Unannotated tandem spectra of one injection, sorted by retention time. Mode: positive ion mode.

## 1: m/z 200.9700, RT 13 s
<mz>190.9885 162.9937 84.9597 134.9989 200.9731 153.0092 191.9892 172.9777 102.9701 141.1021 116.9881 135.9996</mz>
<intensity>100 31 29 25 18 14 12 9 6 4 3 3</intensity>

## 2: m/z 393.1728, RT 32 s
<mz>393.1727 301.1259 311.3708</mz>
<intensity>100 13 1</intensity>

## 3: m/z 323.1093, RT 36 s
<mz>323.1094 221.8528 70.0655 209.2456 54.9111 50.9945</mz>
<intensity>100 7 6 6 6 5</intensity>

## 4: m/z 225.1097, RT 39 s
<mz>165.0545 225.1091 166.0575 121.0285 126.0544 152.0700 167.0695 178.1222 206.0777 101.0595 122.0958 125.0588</mz>
<intensity>100 97 15 13 4 4 3 3 2 2 2 2</intensity>

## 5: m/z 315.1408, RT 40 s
<mz>315.1407 297.1284 278.1415 282.8868 283.9221 87.1168 84.0806</mz>
<intensity>100 12 8 7 6 6 6</intensity>

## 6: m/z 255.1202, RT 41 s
<mz>255.1198 195.1127 215.0565 162.7950 73.9822</mz>
<intensity>100 23 9 4 3</intensity>

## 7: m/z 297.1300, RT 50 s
<mz>297.1293 257.0339 184.7893 285.0287 74.9586</mz>
<intensity>100 24 7 6 5</intensity>

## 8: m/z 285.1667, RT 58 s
<mz>285.1670 74.0433 105.9011</mz>
<intensity>100 4 4</intensity>

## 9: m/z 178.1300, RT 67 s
<mz>119.0491 91.0541 58.0655 133.0645</mz>
<intensity>100 26 20 20</intensity>

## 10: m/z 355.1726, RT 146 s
<mz>355.1729 337.1636 70.0654 112.0865 174.0129 110.0071 67.9708 102.0910</mz>
<intensity>100 8 5 5 4 3 3 3</intensity>

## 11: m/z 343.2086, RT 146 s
<mz>343.2080 181.0493 213.0672 301.0727 269.0570 130.8370 325.0592 208.2197 73.0464</mz>
<intensity>100 11 9 5 3 3 3 3 2</intensity>

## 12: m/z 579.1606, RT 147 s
<mz>301.0722 205.0467 579.1656 267.0836 123.0442 417.1547 302.0735 163.0400 139.0381 462.8701 440.3504 452.3973 102.0197 70.0581</mz>
<intensity>100 40 32 7 6 5 5 4 3 3 3 3 2 2</intensity>

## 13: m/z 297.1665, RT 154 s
<mz>297.1657 279.1206 251.1241 233.1837 195.1757 123.0432 168.9077 63.9037</mz>
<intensity>100 2 1 1 1 1 1 1</intensity>

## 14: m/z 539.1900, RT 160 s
<mz>539.1877 175.0364 119.1480 455.4785 189.7814 256.0417 91.9139 60.9773 50.0253</mz>
<intensity>100 64 2 2 2 2 2 2 2</intensity>

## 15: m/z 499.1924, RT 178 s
<mz>499.1917 167.0700 374.2089 91.9118 335.3202 121.1409 103.8726 299.9090 106.1139 181.0658 137.0988 114.1498</mz>
<intensity>100 29 12 6 6 6 6 5 5 5 5 5</intensity>

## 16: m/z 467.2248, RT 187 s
<mz>467.2185 91.9112 329.2113 171.0164 184.1282 336.9434 181.0479 52.0366</mz>
<intensity>100 13 11 10 10 9 8 7</intensity>

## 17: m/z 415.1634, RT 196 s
<mz>245.0695 263.0796 227.0591 415.1631 246.0730 89.0597 167.0704</mz>
<intensity>100 52 26 22 5 4 3</intensity>

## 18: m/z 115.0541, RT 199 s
<mz>115.0542 72.9373 74.9378 90.9476 73.9378 92.9481 70.0653 56.9652 91.9481 57.9353 108.9580 69.0701 110.9579 68.0450</mz>
<intensity>100 85 42 31 26 14 12 10 9 5 5 4 3 2</intensity>

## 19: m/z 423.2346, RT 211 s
<mz>405.1788 375.1613 95.0494 83.0492 267.1194 165.0539 84.0654 251.2145 68.0109</mz>
<intensity>100 90 88 82 78 70 70 69 65</intensity>

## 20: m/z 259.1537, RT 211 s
<mz>139.1116 203.1276 121.1011 259.1518 69.0702 81.0700 93.0698 97.1010 57.0339 97.0648 111.1167 95.0853 79.0544 185.1167</mz>
<intensity>100 88 86 55 41 36 34 22 21 20 17 16 13 12</intensity>

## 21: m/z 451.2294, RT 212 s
<mz>451.2231 167.0699 233.1168 433.2136 258.2155 126.9618 56.0838 163.8240 138.9581 81.0699</mz>
<intensity>100 18 6 6 5 5 4 4 4 4</intensity>

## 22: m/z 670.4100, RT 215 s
<mz>205.0859 147.0440 262.1428 187.0754 333.2172 670.4062 188.1645 205.0461 112.1119 274.2582 213.1030 344.6889 627.2809 75.0937</mz>
<intensity>100 64 41 36 27 25 24 10 7 6 5 5 5 4</intensity>

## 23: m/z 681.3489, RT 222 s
<mz>466.2346 467.2416 359.1611 513.2850 387.1934 343.1656 468.2448 438.2011 537.2369 185.7850 336.0192 113.0739 51.0320 59.9366</mz>
<intensity>100 43 15 13 12 12 12 10 9 8 8 7 6 6</intensity>

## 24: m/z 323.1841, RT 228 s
<mz>323.1815 305.1749 71.0494 99.0442 107.0855 109.0649 111.0806 249.1461 123.0800 135.0811 137.0596 95.0857 97.0649 137.0958</mz>
<intensity>100 24 13 13 12 12 12 12 12 11 10 9 9 8</intensity>

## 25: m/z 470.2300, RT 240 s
<mz>345.1441 125.0959 225.0740 345.1814 180.1012 346.1453 107.0857 123.0801 163.1114 95.0855 386.3474 134.8233 100.8711 327.1332</mz>
<intensity>100 17 15 7 5 5 4 4 4 4 4 4 4 4</intensity>

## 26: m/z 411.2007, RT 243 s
<mz>139.0753 125.0958 123.0804 111.0804 227.1279 93.0699 97.1011 81.0700 167.0701 189.1125 95.0855 79.0544 83.0857 121.0642</mz>
<intensity>100 49 42 36 29 29 28 25 25 23 23 21 12 10</intensity>

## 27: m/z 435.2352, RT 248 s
<mz>417.2643 107.0856 133.1009 209.0819 161.0954 121.0645 81.0702 109.0650 167.0710 149.0958 348.1479 99.0441 71.0492 95.0492</mz>
<intensity>100 98 97 91 88 86 79 79 78 67 67 66 63 62</intensity>

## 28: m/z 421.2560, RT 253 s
<mz>99.0441 107.0853 125.0963 149.0968 95.0851 123.0419 137.0609 95.0492 109.1005 109.0649 71.0493 295.1446 167.1065 97.0646</mz>
<intensity>100 87 81 73 71 59 59 57 55 54 51 51 49 47</intensity>

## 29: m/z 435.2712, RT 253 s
<mz>435.2722 125.0963 319.1514 99.0438 121.0652 167.0710 335.1819 151.0747 417.2645 181.0859 81.0699 71.0495 123.0429 212.9627</mz>
<intensity>100 5 4 4 4 3 3 3 3 3 2 2 2 2</intensity>

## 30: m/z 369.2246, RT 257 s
<mz>369.2266 81.0701 95.0857 309.1123 125.0961 277.2154 93.0700 137.0591 97.0653 67.0546 97.1012 151.0756 304.1897 337.1054</mz>
<intensity>100 9 9 9 7 6 6 6 5 5 5 5 5 5</intensity>

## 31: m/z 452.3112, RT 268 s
<mz>452.3151 406.3066 125.0963 81.0700 145.1009 391.2951 388.2960 163.1115 173.0963 135.1168 407.3089 107.0852 309.1682 123.0807</mz>
<intensity>100 69 15 6 6 6 6 5 5 5 5 5 4 4</intensity>

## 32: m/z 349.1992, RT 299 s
<mz>349.2001 95.0853 145.1009 109.0644 161.0951 93.0700 137.0959 165.0905 111.0809 331.1866 180.1802 55.0547 123.0813 129.1023</mz>
<intensity>100 10 9 9 9 7 7 7 7 7 6 6 6 6</intensity>

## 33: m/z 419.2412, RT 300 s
<mz>419.2366 107.0855 135.0801 162.9768 119.0856 125.0958 67.0544 147.1177 151.0753 145.1017 149.0962 99.0807 71.0858 258.7486</mz>
<intensity>100 11 9 8 8 8 8 7 7 7 7 7 6 6</intensity>

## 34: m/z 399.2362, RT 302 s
<mz>109.1012 125.0961 67.0545 97.1012 399.2415 81.0700 83.0856 381.3142 107.0855 189.1121 121.1011 93.0698 95.0858 55.0547</mz>
<intensity>100 63 59 55 52 38 37 37 36 31 27 26 25 24</intensity>

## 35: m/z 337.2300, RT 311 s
<mz>255.1733 111.0805 95.0852 109.0648 121.1010 133.1012 107.0855 237.1630 125.0594 143.0851 123.0798 209.1170 105.0702 99.0444</mz>
<intensity>100 96 96 92 88 85 84 79 77 76 75 73 72 69</intensity>

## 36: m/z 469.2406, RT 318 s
<mz>469.2373 81.0700 107.0857 125.0961 123.0802 109.1015 189.1120 95.0849 121.1017 163.1115 245.2185 127.1119 353.3590 159.1172</mz>
<intensity>100 13 12 11 9 9 9 8 8 8 8 8 7 7</intensity>

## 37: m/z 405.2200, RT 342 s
<mz>405.2219 95.0854 83.0487 107.0854 125.0965 119.0855 102.8806 101.8978 79.0538 82.1037 67.0118 61.9573</mz>
<intensity>100 9 8 8 7 6 6 6 6 5 5 5</intensity>

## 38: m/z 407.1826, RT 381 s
<mz>407.1830 365.1362 109.1011 83.0491 86.8940 153.0906 97.0653 115.9939 149.1342 119.0856</mz>
<intensity>100 11 9 8 8 7 7 7 7 6</intensity>

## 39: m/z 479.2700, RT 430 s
<mz>219.0052 136.9997 191.0102 349.1420 275.0670 193.0621 200.9943 343.2224 293.0775 55.0184 147.0204 57.0703 95.0853 237.0138</mz>
<intensity>100 84 27 16 13 11 11 10 10 9 5 4 3 3</intensity>

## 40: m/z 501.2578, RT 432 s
<mz>501.2586 215.0441 445.1942 371.1232 399.1919 234.7462 158.9819 365.3677 427.1859 119.1578 195.9616 220.1382 288.0776 57.0704</mz>
<intensity>100 28 15 7 5 4 4 4 4 3 3 3 3 3</intensity>

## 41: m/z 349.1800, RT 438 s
<mz>180.9894 152.9945 162.9792 134.9846 57.0703 199.0008 218.1964 222.9534 109.9173</mz>
<intensity>100 62 42 5 4 3 3 3 3</intensity>

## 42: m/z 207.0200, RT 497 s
<mz>115.9640 133.9744 184.0015 165.1138 113.9636 165.9909 124.0869 116.9718 148.0867 156.9908 107.0602 166.0978 80.9479</mz>
<intensity>100 37 13 10 8 7 7 6 4 3 2 2 2</intensity>

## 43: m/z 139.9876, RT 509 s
<mz>116.9718 57.9352 98.9612 74.0966 139.9877 72.9374</mz>
<intensity>100 18 7 7 3 3</intensity>

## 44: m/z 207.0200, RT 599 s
<mz>115.9640 133.9746 184.0015 165.9907 116.9721</mz>
<intensity>100 58 19 8 6</intensity>

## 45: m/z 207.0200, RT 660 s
<mz>115.9640 133.9745 116.9717 184.0018 165.9913 168.0033</mz>
<intensity>100 33 11 6 4 3</intensity>

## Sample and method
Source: Homo sapiens
MS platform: Q Exactive
Study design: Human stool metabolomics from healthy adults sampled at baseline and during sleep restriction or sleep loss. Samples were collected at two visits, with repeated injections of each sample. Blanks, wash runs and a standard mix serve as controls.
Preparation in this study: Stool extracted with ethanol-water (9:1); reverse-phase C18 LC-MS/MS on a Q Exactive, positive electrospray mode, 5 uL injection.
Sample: treatment: sleep restriction/sleep loss; method: C18 reverse phase, positive mode, Q Exactive; extract: ethanol-water (9:1); material: stool; time: visit 2
Data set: ONR Primary - Stool
